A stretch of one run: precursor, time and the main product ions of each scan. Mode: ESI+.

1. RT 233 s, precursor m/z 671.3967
msms = [
    (129.102,22),
    (136.074,20),
    (215.136,25),
    (227.101,23),
    (229.117,22),
    (244.137,23),
    (343.193,22),
    (357.208,21),
    (358.195,100),
    (359.200,23)
]

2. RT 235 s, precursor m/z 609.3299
msms = [
    (129.101,23),
    (177.056,25),
    (199.106,24),
    (215.135,22),
    (217.117,100),
    (218.122,44),
    (229.155,45),
    (244.128,24),
    (274.115,21),
    (279.137,24)
]

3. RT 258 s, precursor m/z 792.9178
msms = [
    (462.263,41),
    (463.275,21),
    (480.277,100),
    (481.282,38),
    (482.281,14),
    (498.295,29),
    (500.210,13),
    (516.289,14),
    (536.266,14),
    (538.277,39)
]

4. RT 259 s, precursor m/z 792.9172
msms = [
    (126.023,14),
    (337.250,14),
    (462.265,39),
    (480.275,100),
    (481.282,59),
    (482.288,20),
    (496.263,20),
    (498.285,15),
    (538.275,53),
    (539.280,19)
]

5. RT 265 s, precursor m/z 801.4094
msms = [
    (404.206,12),
    (462.268,23),
    (478.256,13),
    (480.275,100),
    (481.284,35),
    (498.293,21),
    (499.297,16),
    (516.294,19),
    (517.306,12),
    (538.277,12)
]

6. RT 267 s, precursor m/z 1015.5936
msms = [
    (126.023,27),
    (462.263,24),
    (464.282,68),
    (465.288,17),
    (480.277,100),
    (482.284,26),
    (496.274,67),
    (497.279,54),
    (498.281,35),
    (499.284,22)
]

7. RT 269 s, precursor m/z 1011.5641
msms = [
    (112.110,13),
    (462.267,28),
    (464.273,33),
    (464.310,26),
    (480.278,36),
    (481.276,34),
    (482.285,15),
    (496.272,100),
    (497.272,25),
    (498.281,35)
]

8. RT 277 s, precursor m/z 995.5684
msms = [
    (464.281,64),
    (465.288,16),
    (466.274,14),
    (478.259,18),
    (479.262,10),
    (482.295,12),
    (496.273,100),
    (497.275,54),
    (498.276,24),
    (991.568,12)
]

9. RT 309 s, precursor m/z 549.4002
msms = [
    (109.071,6),
    (140.069,10),
    (175.119,12),
    (175.150,7),
    (184.074,6),
    (227.172,5),
    (337.257,7),
    (409.177,6),
    (445.213,11),
    (549.401,100)
]

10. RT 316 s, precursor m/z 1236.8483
msms = [
    (353.246,14),
    (389.266,21),
    (407.277,22),
    (408.282,14),
    (424.306,100),
    (425.310,33),
    (813.551,30),
    (814.551,21),
    (830.578,30),
    (831.576,15)
]

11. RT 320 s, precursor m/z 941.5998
msms = [
    (381.310,24),
    (399.327,66),
    (400.327,20),
    (417.335,48),
    (418.338,26),
    (479.283,75),
    (497.293,100),
    (498.295,31),
    (515.302,24),
    (533.315,22)
]

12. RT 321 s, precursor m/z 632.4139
msms = [
    (86.097,14),
    (223.129,17),
    (355.260,21),
    (356.275,12),
    (373.278,17),
    (374.276,30),
    (410.264,13),
    (425.218,14),
    (431.273,30),
    (632.408,100)
]

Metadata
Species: Mus musculus
Mass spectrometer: maXis
Preparation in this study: Tissue and swab extracts in ethanol-water (9:1) or methanol-water (1:1) with sulfa drug internal standards; reverse phase C18 LC-MS, ESI positive, maXis impact HD QTOF.
Sex: female
Health: healthy
Method: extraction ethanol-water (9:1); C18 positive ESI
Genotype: specific pathogen free
Extract: ethanol-water (9:1)
Study: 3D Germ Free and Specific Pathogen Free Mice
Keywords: mouse
